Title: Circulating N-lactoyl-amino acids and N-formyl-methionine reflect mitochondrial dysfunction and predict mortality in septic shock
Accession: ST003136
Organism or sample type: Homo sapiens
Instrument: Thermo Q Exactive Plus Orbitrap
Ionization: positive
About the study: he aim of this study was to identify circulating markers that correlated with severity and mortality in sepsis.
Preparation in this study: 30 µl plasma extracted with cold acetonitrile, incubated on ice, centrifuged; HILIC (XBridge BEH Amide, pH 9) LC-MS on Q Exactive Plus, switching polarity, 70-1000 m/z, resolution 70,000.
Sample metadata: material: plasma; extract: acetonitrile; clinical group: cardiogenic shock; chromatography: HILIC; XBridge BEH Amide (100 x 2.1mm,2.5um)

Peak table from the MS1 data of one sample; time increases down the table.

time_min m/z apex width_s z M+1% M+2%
1.41 151.110 3.7e5 5 - - -
1.41 97.040 2.4e5 6 - - -
1.41 125.071 1.7e5 6 - - -
1.45 149.023 5.1e5 5 - - -
1.45 75.055 6.5e4 5 - - -
1.47 284.116 1.1e6 5 - - -
1.47 88.076 7.1e5 6 - - -
1.47 172.133 6.7e5 5 - - -
1.47 142.123 5.8e5 3 - - -
1.47 277.216 4.2e5 5 - - -
1.47 93.070 3.9e5 6 - - -
1.47 130.086 3.8e5 7 - - -
1.47 748.184 2.9e5 5 3 118 -
1.47 155.107 2.8e5 6 - - -
1.47 718.498 2.6e5 7 3 116 -
1.47 131.107 2.5e5 5 - - -
1.47 123.117 2.4e5 6 - - -
1.47 733.174 2.4e5 5 3 112 -
1.47 260.168 2.2e5 5 - - -
1.47 313.143 2.2e5 70 - - -
1.47 462.269 2.1e5 5 - - -
1.47 183.101 2.1e5 6 - - -
1.47 762.522 1.8e5 8 - - -
1.47 211.133 1.7e5 6 - - -
1.47 128.107 1.7e5 9 - - -
1.47 279.159 1.7e5 6 - - -
1.47 209.154 1.6e5 6 - - -
1.47 777.868 1.4e5 7 - - -
1.47 141.091 1.3e5 7 - - -
1.47 256.300 9.2e4 8 - - -
1.47 100.112 9.2e4 8 - - -
1.47 183.138 6.7e4 4 - - -
1.48 295.227 8.6e5 5 - - -
1.48 149.117 6.3e5 6 - - -
1.48 87.174 6.0e5 3 - - -
1.48 848.652 5.3e5 6 1 50 -
1.48 830.567 5.1e5 6 - - -
1.48 816.589 4.6e5 5 - - -
1.48 87.398 4.3e5 3 - - -
1.48 124.999 3.7e5 5 - - -
